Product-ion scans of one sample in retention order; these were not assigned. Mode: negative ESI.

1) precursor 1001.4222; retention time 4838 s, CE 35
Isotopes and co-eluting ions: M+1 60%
351.1809 284
369.2069 426
387.1627 471
405.1177 2338
416.3779 312
431.1939 711
431.9663 295
449.1397 1409
467.2902 230
483.1629 306
484.3196 958
485.2519 4565
647.5531 378
689.0310 341
691.3089 437
699.4409 302
707.3303 284
725.1839 692
741.3187 674
742.3394 1531
743.2749 10000
783.9357 245
827.6868 406
836.4829 256
957.2480 486
978.9587 288
982.6304 366
983.3643 588

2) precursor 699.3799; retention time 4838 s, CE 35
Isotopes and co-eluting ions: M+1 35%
253.9601 349
397.2943 247
631.4775 282
653.3253 10000
655.3996 511
681.1566 300

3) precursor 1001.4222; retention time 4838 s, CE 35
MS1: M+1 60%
315.2809 693
351.3352 372
361.3625 627
387.3253 891
395.2102 801
405.2715 2156
431.0187 407
449.3418 2196
450.2729 399
485.2431 4375
486.1369 1329
527.0760 349
579.1848 344
663.4518 418
689.1804 513
699.9545 1013
700.6271 380
707.3282 790
708.4495 361
725.3441 701
726.3494 432
729.5496 422
743.2227 10000
744.2461 8765
942.4421 364
960.3214 396
971.4774 854
983.4532 375

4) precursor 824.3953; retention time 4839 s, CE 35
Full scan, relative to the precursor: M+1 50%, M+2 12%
254.2271 7998
272.3332 10000
273.2600 2737
290.1770 5078
375.3074 3713
410.4658 3584
469.0345 3242
521.7070 2443
522.5340 6387
547.3868 3179
551.5167 2469
552.6299 4163
577.4540 2595
619.3552 2507
683.6349 2734
695.3487 3335
745.3187 3079
759.3570 2671
763.3594 3079
767.2325 2598
771.2692 2766
779.2501 6660
780.2399 3523
781.3029 4875
784.5302 2542
788.5237 2961
806.5511 7725
807.5016 9097

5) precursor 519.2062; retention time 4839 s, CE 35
192.9770 10000
264.2491 241
279.1930 300
311.1415 374
337.3423 228
439.9158 224
445.6693 227
456.3935 363
457.4182 330
475.3727 1375
482.3127 242
483.3592 647
487.3812 760
489.2686 304
500.7470 1069
501.5693 4827
502.5164 300
503.5800 1078
504.4700 1327

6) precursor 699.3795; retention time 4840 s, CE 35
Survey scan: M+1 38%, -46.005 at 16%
397.1561 1033
569.2258 293
631.5193 471
653.2138 10000
655.3139 356

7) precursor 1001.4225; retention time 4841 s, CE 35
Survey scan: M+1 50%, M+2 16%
351.2054 495
369.2474 837
395.2930 762
405.1680 1367
430.7086 704
432.2736 610
449.3275 1758
450.3854 544
467.0055 343
485.1846 5205
486.3051 867
542.3325 328
583.2589 310
690.3121 348
699.2529 479
699.9216 297
707.3004 987
708.3444 320
725.3854 937
726.1924 524
743.2626 10000
744.3690 6392
871.9110 326
908.7419 615
922.6022 373
957.2267 591
965.7976 373
971.5485 835

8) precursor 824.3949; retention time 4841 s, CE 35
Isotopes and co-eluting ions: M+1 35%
254.0202 6006
290.0904 6426
308.1658 2335
363.2898 3206
494.4365 2529
503.9910 3552
516.6777 2474
522.4596 2773
528.4933 2341
552.3076 3875
560.6714 3247
570.1470 3323
626.4555 3816
693.9378 3315
695.6349 5601
696.5231 2471
727.6279 2778
741.5052 4219
745.6378 2213
760.9516 3066
776.4935 3035
779.7012 2145
780.9886 5835
782.1111 4685
789.3555 3328
806.4323 10000
807.5827 8125
811.0483 2389

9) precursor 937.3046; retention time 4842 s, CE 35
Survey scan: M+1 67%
625.3602 345
772.2548 507
773.2796 869
781.0391 360
788.4477 222
799.2384 10000
867.9052 283

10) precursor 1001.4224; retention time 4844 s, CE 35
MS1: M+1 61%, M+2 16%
361.2706 1121
405.3404 3044
406.2189 1600
431.2379 1185
449.1682 3027
450.1765 846
485.1292 5918
486.2933 3130
545.1484 820
573.2166 784
619.3970 665
645.4432 839
663.4359 1006
679.3872 570
682.3176 1121
699.5261 1292
700.6212 1564
707.3851 2109
708.3296 2581
725.4312 1047
726.4166 1030
728.3102 645
743.2943 9116
744.3264 10000
761.4265 708
952.6250 1005
958.4330 651
984.2009 4771

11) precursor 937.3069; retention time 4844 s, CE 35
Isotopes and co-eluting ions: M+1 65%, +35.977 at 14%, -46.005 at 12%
625.2018 699
685.7277 272
773.2081 699
781.1523 478
789.1740 547
799.3666 10000
816.9195 386
867.7716 289

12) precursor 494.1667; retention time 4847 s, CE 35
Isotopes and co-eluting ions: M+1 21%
175.1297 2014
259.2599 419
271.2754 367
287.3189 10000
301.1594 775
313.3813 617
325.0949 1233
327.2719 8081
335.3115 455
342.7523 872
343.4177 1603
344.3326 2842
357.2632 873
362.2877 2284
371.2726 482
387.3164 5229
401.9633 634
406.4603 578
426.0621 361
431.3704 1669
433.4331 707
434.2171 1119
447.5075 819
456.2234 1328
458.2987 1052
461.9771 1910
475.3779 1191
476.2752 517

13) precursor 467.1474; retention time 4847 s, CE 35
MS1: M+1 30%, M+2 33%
175.0563 2524
186.0789 231
233.0551 367
242.2484 247
269.2692 596
285.1990 613
287.2285 9185
297.3348 484
299.1990 1099
307.0658 312
313.3470 1516
315.2582 901
325.2633 989
327.2652 10000
331.2560 303
341.2976 331
343.1799 1786
357.1759 1686
359.1452 326
369.2441 1453
371.3660 318
387.2618 5986
405.1350 243
431.2407 887
449.3118 4363
450.3750 887
451.4460 297

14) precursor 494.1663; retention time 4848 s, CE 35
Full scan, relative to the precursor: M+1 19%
159.1565 462
175.0410 1310
202.9316 472
272.0837 615
287.2466 10000
299.2830 424
301.0506 2108
315.1628 788
325.3938 1543
327.2781 4014
343.3882 1321
344.3875 1703
357.3613 1532
362.3981 386
369.3773 1239
370.9506 1837
387.3164 4976
403.2650 753
413.4428 544
415.5110 403
431.3028 1133
447.4851 689
448.1841 612
449.4175 891
456.2947 785
457.1488 1037
458.2090 1594
462.1704 731

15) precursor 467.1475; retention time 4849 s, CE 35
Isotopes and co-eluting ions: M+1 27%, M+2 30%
174.9518 3269
177.1681 237
197.1710 326
200.9944 465
269.3263 627
287.1702 10000
297.2532 337
299.3534 1367
313.3518 1155
315.3519 257
325.2775 1390
327.3011 7725
331.2236 291
339.3452 239
341.4214 471
343.2106 1611
357.2549 1207
369.3310 1146
370.3461 294
371.1002 740
383.0908 217
387.2285 6636
403.2910 285
421.2693 488
423.3397 280
431.3866 360
449.2710 3477
450.2978 575

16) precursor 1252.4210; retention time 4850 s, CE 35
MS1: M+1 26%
503.3470 508
625.2168 1071
626.2471 1809
627.3583 1548
746.2482 355
747.2800 539
774.2995 592
775.3816 357
818.2498 451
819.1443 893
937.2561 1957
938.3010 6196
939.3207 8467
940.2900 1906
967.2211 517
992.1775 370
993.2144 641
995.1259 459
1058.4476 576
1059.2891 999
1060.2952 543
1086.7075 799
1087.3873 1497
1112.4824 360
1113.4650 1454
1130.1536 2708
1131.2111 10000
1132.2827 2444

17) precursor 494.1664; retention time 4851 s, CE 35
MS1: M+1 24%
175.0982 2350
177.1571 729
269.1489 1663
287.2162 10000
313.2056 529
315.2353 951
325.2480 542
327.2652 9746
343.3535 3459
344.3526 2114
357.2516 795
362.2380 1621
369.3557 890
370.8764 929
374.3704 774
387.4061 4858
431.1926 2869
434.2600 1271
447.5017 844
450.6575 614
455.3006 604
456.4543 977
457.2024 850
458.2653 1154
462.1557 1654
475.3723 1193
476.2646 1292
479.1018 995

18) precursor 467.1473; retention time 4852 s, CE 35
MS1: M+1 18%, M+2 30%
174.9868 2302
201.1224 202
243.1929 291
245.2826 206
261.1215 222
269.1580 295
271.1132 218
283.1266 247
285.2219 1088
287.2289 10000
299.3582 694
313.2057 1420
315.2089 363
325.2602 1476
327.2163 7725
329.3268 212
341.2863 291
343.2689 2256
357.2010 674
359.3926 416
369.2104 1232
370.9853 1100
377.0464 303
387.2683 5322
421.2813 303
431.0158 371
449.4328 2369
450.3333 466

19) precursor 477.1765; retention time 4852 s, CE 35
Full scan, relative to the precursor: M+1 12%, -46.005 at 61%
214.1684 208
279.2702 10000
280.3454 1682
287.1850 258
291.1834 612
309.2697 646
432.3634 238
459.1443 602
461.5631 266
462.4754 229

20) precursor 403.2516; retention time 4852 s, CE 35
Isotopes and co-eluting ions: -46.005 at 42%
150.9720 377
241.2216 217
254.3203 476
287.2131 486
303.3642 213
339.3525 8008
341.1819 768
343.2173 270
357.2202 10000
359.1942 3979
362.0229 279
385.2987 3418
387.3603 677
401.1237 336

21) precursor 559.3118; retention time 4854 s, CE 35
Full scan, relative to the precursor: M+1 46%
176.9315 830
253.0448 1158
273.0867 424
277.1562 3552
303.2095 698
314.1294 345
315.8860 299
331.0275 1042
347.1684 386
363.9996 232
389.3674 316
411.2700 285
423.2724 208
461.3499 1099
470.9116 442
488.1636 832
493.0435 652
497.3640 1547
499.9251 632
513.1329 10000
515.4246 784
521.1490 550
523.1943 956
541.3182 2976
542.5509 462
544.5637 546
545.5676 692

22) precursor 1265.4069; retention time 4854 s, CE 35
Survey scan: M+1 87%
391.3030 1676
654.7183 1204
774.8882 1876
775.5868 1130
873.1012 1155
880.9573 1425
955.2131 2184
965.2931 978
991.5444 1179
994.9686 3110
995.6516 988
1008.8741 1213
1085.3324 1915
1101.3813 2109
1102.5360 3516
1106.9707 1482
1113.8267 4739
1114.8521 1270
1115.4678 10000
1127.6523 3979
1128.3910 8818
1129.4845 5928
1146.2633 3870
1147.0541 4626
1147.6970 3491
1148.4255 941
1191.5538 1115
1248.5593 1281

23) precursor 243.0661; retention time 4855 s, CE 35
160.0553 1443
160.9751 449
187.9790 355
197.1274 319
201.1702 463
225.0198 10000
227.1201 5249
228.1791 530

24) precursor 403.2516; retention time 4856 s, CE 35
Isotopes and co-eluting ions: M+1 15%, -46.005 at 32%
259.2323 240
287.3420 303
299.1831 238
309.2118 459
331.0429 376
332.0226 262
339.3168 6636
341.3124 263
343.1584 245
347.2223 259
357.1574 10000
359.3095 5176
360.7806 211
369.4080 303
373.2989 213
385.3756 2852
386.1944 264
397.1847 465

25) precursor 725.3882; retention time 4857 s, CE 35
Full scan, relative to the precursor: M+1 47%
223.0684 2664
241.0748 2502
251.1021 788
255.2591 5776
259.2032 543
266.2313 437
293.0510 533
297.2243 1926
305.0747 1422
307.0388 512
383.2028 655
391.2859 3079
421.3357 494
445.2294 541
459.4319 475
467.4704 652
469.0300 1467
531.2186 5732
534.7262 698
553.4268 10000
571.4595 1427
619.0046 623
621.7427 734
643.8128 503
671.4216 785
679.3513 4956
701.6384 474
722.1574 495

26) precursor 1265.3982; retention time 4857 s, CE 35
463.2975 1560
491.3703 2091
503.2133 2238
561.3248 1429
610.9205 1467
682.8173 1976
773.4817 2148
775.2781 4048
803.0724 1361
815.2984 3418
853.2939 1606
935.3951 1539
936.4235 1431
955.2633 3171
995.1877 9243
1009.3396 2627
1084.7062 1888
1106.2457 1754
1106.9924 2847
1115.0575 8345
1115.6923 6528
1128.4412 10000
1129.5762 2017
1146.2339 1761
1147.4595 8394
1197.3540 1935
1198.0330 1819
1249.2969 4292

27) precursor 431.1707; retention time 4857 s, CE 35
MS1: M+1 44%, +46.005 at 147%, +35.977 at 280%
191.1159 333
200.0272 426
234.1494 408
245.2911 350
268.1863 692
269.1114 3640
270.1372 651
280.9290 565
287.2349 785
311.1616 431
322.0296 335
325.3577 414
326.7116 475
341.0151 771
342.7712 605
357.2386 815
369.3131 1530
370.3221 1121
371.1333 530
383.2426 623
385.3078 472
387.2421 10000
390.3716 677
399.4688 341
403.2754 382
411.0540 356
413.3124 2023
413.9794 363

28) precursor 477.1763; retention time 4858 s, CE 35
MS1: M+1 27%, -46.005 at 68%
196.1331 203
209.2140 409
272.2708 267
279.2920 10000
280.2741 1970
287.2516 418
291.2577 539
417.7260 328
430.9711 421
459.1352 260

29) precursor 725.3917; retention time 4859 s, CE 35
223.0070 1353
240.9733 1224
297.2881 378
305.0504 427
355.3104 447
391.2402 3674
397.3308 1130
418.4193 554
442.6566 369
465.5574 262
469.2062 554
488.2936 369
531.2799 2749
549.3826 309
553.4312 10000
558.5251 311
571.5281 1888
579.1708 260
581.0220 337
587.1504 282
640.7286 668
678.8819 1603
679.5449 1349
681.0312 407
691.1851 740
697.4063 607
706.4390 258
707.3674 649

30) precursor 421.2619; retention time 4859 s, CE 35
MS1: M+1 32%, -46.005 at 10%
144.9726 653
224.9769 466
235.1277 473
239.0578 213
276.1073 370
276.9729 409
283.3372 767
285.0092 1406
305.3161 575
317.2205 1262
323.2977 476
325.3397 6475
329.1562 470
331.2498 233
339.2964 5400
343.2219 337
357.2776 10000
375.2231 3521
377.3294 2028
383.4362 370
384.8745 649
389.0603 648
393.9521 431
403.3271 1401
404.4831 331
406.1003 1523

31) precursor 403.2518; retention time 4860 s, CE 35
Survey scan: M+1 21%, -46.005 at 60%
134.9458 204
193.0922 211
209.1465 245
229.1263 328
271.2247 215
273.2681 248
275.1953 364
287.0539 292
298.9185 316
303.0165 282
305.0170 201
339.3143 10000
341.2001 831
343.1851 244
357.1346 9648
357.8940 282
359.2767 2651
360.1488 366
363.0308 242
367.3000 504
369.2292 206
373.0600 404
385.3934 1927
387.3678 791

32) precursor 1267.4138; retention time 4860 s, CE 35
488.3139 862
503.4909 1074
643.6428 464
773.4901 988
936.0596 1411
937.3486 1196
939.3766 794
951.5355 784
986.7305 498
990.2280 862
995.5808 1349
1008.0256 1081
1087.8438 616
1102.4480 2073
1107.0808 569
1112.4177 818
1113.2859 793
1114.2694 1437
1115.2498 7642
1127.6980 3259
1128.3383 10000
1138.8632 450
1145.7220 528
1146.6250 1233
1147.3628 1989
1233.5125 492
1248.5680 1338
1249.2625 1366

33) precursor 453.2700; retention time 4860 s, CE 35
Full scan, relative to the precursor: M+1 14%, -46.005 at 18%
407.3341 10000
435.0714 619

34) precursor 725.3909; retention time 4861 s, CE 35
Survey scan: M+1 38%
222.9605 2666
241.0938 2834
251.0977 902
297.2249 2598
307.2438 1519
346.8823 547
367.1066 368
391.3444 9829
397.1266 742
407.3713 319
409.4587 395
418.7531 365
443.2650 377
466.5143 507
469.4389 991
497.3486 798
517.4025 1165
519.6081 353
531.3715 4092
545.2994 823
553.4146 10000
571.3056 1719
599.5892 305
611.4243 720
667.3206 338
679.3413 7949
680.8885 435
707.1694 1017

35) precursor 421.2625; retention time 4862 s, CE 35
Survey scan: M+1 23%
152.8953 269
182.1028 303
227.1952 516
252.9286 479
279.8457 242
325.3077 2092
339.2531 3730
341.2685 1210
343.2318 500
357.3278 10000
372.9732 599
375.1455 3000
377.3000 966
379.1963 287
403.2319 2283
407.4138 776

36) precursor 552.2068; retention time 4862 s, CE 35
221.9388 1306
300.2182 242
318.1887 443
346.0129 337
358.1199 1296
376.1556 2542
390.2296 10000
425.4464 465
430.2640 209
448.2308 508
455.2395 222
456.3720 344
464.1951 257
475.8365 952
478.3659 444
502.1359 367
506.0792 241
508.1044 2949
515.7032 310
523.7593 305
533.3644 252
534.5134 1904
535.5515 208

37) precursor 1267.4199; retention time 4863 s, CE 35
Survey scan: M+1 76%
381.0359 1096
391.3034 1010
504.4309 1169
609.3900 1356
672.5717 831
683.0795 1170
693.3574 1271
775.3611 4106
922.2120 1026
937.3607 782
956.4595 991
995.2451 1624
996.1432 793
1024.4329 1064
1028.2897 1011
1075.7957 847
1105.0840 1256
1108.2252 2212
1115.2000 10000
1116.2815 3574
1129.4346 682
1147.2544 4670
1148.4507 3245
1198.3823 940
1223.8962 784
1243.7524 1785
1249.2698 3359
1253.9330 947

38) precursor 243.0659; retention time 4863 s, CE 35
160.0969 1451
161.0788 629
174.9027 388
188.0587 432
197.1871 803
200.9445 399
215.0573 287
225.0348 10000
227.1317 6123
228.0679 488

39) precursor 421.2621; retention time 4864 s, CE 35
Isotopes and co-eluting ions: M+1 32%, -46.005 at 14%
197.0559 674
215.0365 263
225.2169 506
229.1609 676
236.9984 245
255.2371 564
269.2241 494
274.2923 308
283.2231 1188
321.2816 597
325.3245 3796
331.0379 233
336.1898 259
339.3725 6416
341.4019 1270
345.2005 232
353.9398 232
357.2927 10000
359.7072 296
365.3872 374
374.2826 1322
375.1434 2805
377.2375 961
378.0956 227
393.8116 242
395.2406 258
403.2497 2236
406.4749 320

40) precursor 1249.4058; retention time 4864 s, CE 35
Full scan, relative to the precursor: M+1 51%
543.1517 304
625.3282 2351
773.4861 770
785.1726 274
799.1606 255
817.1750 517
831.4529 446
918.3583 272
937.2739 10000
965.2618 720
989.3358 396
991.3557 718
1056.2739 243
1057.3289 1724
1066.2521 273
1084.2318 746
1085.2950 1937
1092.3914 594
1093.1602 451
1101.5426 306
1109.3245 467
1110.4517 3950
1111.3527 1059
1127.9365 573
1129.3313 7329
1166.3242 533
1204.4619 265
1232.8114 397

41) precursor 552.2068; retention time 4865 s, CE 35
205.1283 241
221.9944 439
346.3805 297
357.9818 645
376.2546 1448
390.2103 10000
449.1740 277
456.3875 670
476.0137 2200
479.3946 346
484.0448 277
506.4670 319
507.5677 629
508.2734 1616
533.8808 284
534.5335 1813
538.5452 363

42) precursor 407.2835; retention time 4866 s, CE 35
311.0378 226
329.3479 273
343.3335 1159
361.2283 787
363.2491 287
389.3134 10000

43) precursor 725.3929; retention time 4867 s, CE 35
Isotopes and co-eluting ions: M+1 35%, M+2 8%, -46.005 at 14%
223.1658 2427
241.0428 4805
255.2931 5029
256.1465 1247
297.0769 726
298.0201 722
311.0723 690
315.8893 668
323.2469 955
391.3972 6113
392.3665 1600
469.2748 2947
487.5082 692
531.5032 1719
532.3368 2783
546.0154 1100
553.3227 9731
554.4620 4138
562.0799 1215
571.4069 4785
602.2505 744
637.3873 629
679.2695 2888
680.2590 10000
682.3856 1245
690.5110 538
704.2171 1350
708.8071 968

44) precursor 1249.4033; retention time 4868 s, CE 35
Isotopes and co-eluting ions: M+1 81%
461.1451 795
623.3156 879
625.3740 2157
755.5894 508
771.3719 445
773.4082 696
817.1732 970
843.2958 514
893.2330 439
935.7607 515
936.7950 3311
937.4281 10000
938.9562 494
963.5513 529
965.3170 1367
991.1393 1368
1009.3839 555
1056.1519 508
1057.3289 510
1085.1549 3035
1085.8127 510
1100.2712 682
1109.0906 439
1110.1866 3386
1111.1299 2615
1128.4684 2671
1129.3267 7764
1221.3594 1680

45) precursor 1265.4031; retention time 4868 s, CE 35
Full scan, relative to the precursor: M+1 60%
450.1131 1204
457.2975 1046
473.5102 948
625.2068 1183
639.6691 937
829.2166 1017
935.4528 3220
936.7510 857
965.7086 2166
969.3396 1042
1006.1860 1169
1007.4651 2480
1050.5265 1327
1065.5591 1153
1084.4203 1427
1086.6606 2554
1088.7118 1422
1100.4819 1066
1111.2505 2351
1126.7902 4458
1127.5652 6421
1144.4415 4690
1145.2583 10000
1188.6987 2080
1196.0269 1143
1205.2131 888
1219.6406 1455
1230.2388 999

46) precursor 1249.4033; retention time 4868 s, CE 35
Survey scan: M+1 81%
503.1754 411
621.2104 308
625.4128 2336
680.2330 243
745.4222 501
773.3686 856
818.1541 727
893.3948 276
905.5958 237
922.7294 226
931.4111 245
937.2993 10000
938.3108 2805
947.2401 357
952.4191 225
965.4476 425
991.2183 1219
991.9530 664
992.8369 200
1057.5232 1383
1085.4728 2394
1086.3911 1318
1111.3647 5400
1112.4283 980
1129.2299 8521
1130.1871 3511
1187.6072 252
1205.5000 830

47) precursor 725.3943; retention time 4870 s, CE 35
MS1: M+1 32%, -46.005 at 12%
223.1276 1619
240.8956 2683
255.2601 6436
297.0737 1200
306.0714 572
307.3214 902
391.2815 5347
392.1951 2449
396.9131 857
402.2947 657
456.0971 487
469.1147 2196
477.8255 707
508.7305 505
531.4642 804
553.3410 10000
554.2432 895
571.3929 2158
572.5808 521
588.0435 598
607.2583 433
654.2444 550
658.0773 504
679.4223 8179
680.2475 8994
707.6436 559
708.3334 753
716.9876 546

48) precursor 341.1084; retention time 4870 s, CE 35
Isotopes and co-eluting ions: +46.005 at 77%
112.9971 1345
119.0384 1186
142.8884 663
161.0723 1068
174.8738 206
178.9298 6064
183.0235 287
201.0550 360
206.9304 203
208.0321 598
255.1631 566
256.2908 597
279.2170 1010
297.1659 1185
321.7451 540
323.3426 10000
325.3757 977

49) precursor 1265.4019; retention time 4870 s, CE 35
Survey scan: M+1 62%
653.3740 1242
677.1671 1536
773.2804 923
878.8721 1170
884.3685 1222
922.5878 754
935.3116 1686
953.2328 2336
1003.6953 798
1007.4205 2168
1071.6199 1146
1085.4316 1006
1088.2554 2080
1099.3481 1133
1100.2397 4534
1101.4514 2303
1109.4014 767
1112.1550 815
1113.5283 2539
1116.3691 963
1120.4294 1056
1126.5989 6807
1127.3838 10000
1128.8025 1301
1129.4209 1877
1144.3335 1093
1145.5200 809
1247.6145 1348

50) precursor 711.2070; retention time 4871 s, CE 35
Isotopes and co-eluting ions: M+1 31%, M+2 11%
487.2810 1649
515.3399 661
558.9805 2498
595.8653 204
651.1397 561
679.1159 10000

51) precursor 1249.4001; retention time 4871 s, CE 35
625.3807 2023
773.1898 1046
780.4068 544
785.4116 395
799.2855 432
817.1392 1465
919.1538 240
921.8567 918
935.3823 912
937.2346 10000
950.9800 362
965.0170 489
965.6661 240
991.3207 1697
1017.3855 414
1043.1479 496
1057.5216 659
1084.4053 398
1085.2740 3010
1092.3235 730
1110.2576 3162
1110.8999 224
1111.5095 3154
1118.9707 368
1128.7343 2717
1129.3701 5581
1188.5299 548
1232.9814 341

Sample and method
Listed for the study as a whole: Petroselinum crispum, blank sample
Mass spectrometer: LTQ-FT (Thermo Fisher Scientific)
Sample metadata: organism: Petroselinum crispum; tissue: root; cultivar: Paramount; treatment: cultivation shelf grown, 34S labeled
Project: LC-MS analysis of parsley
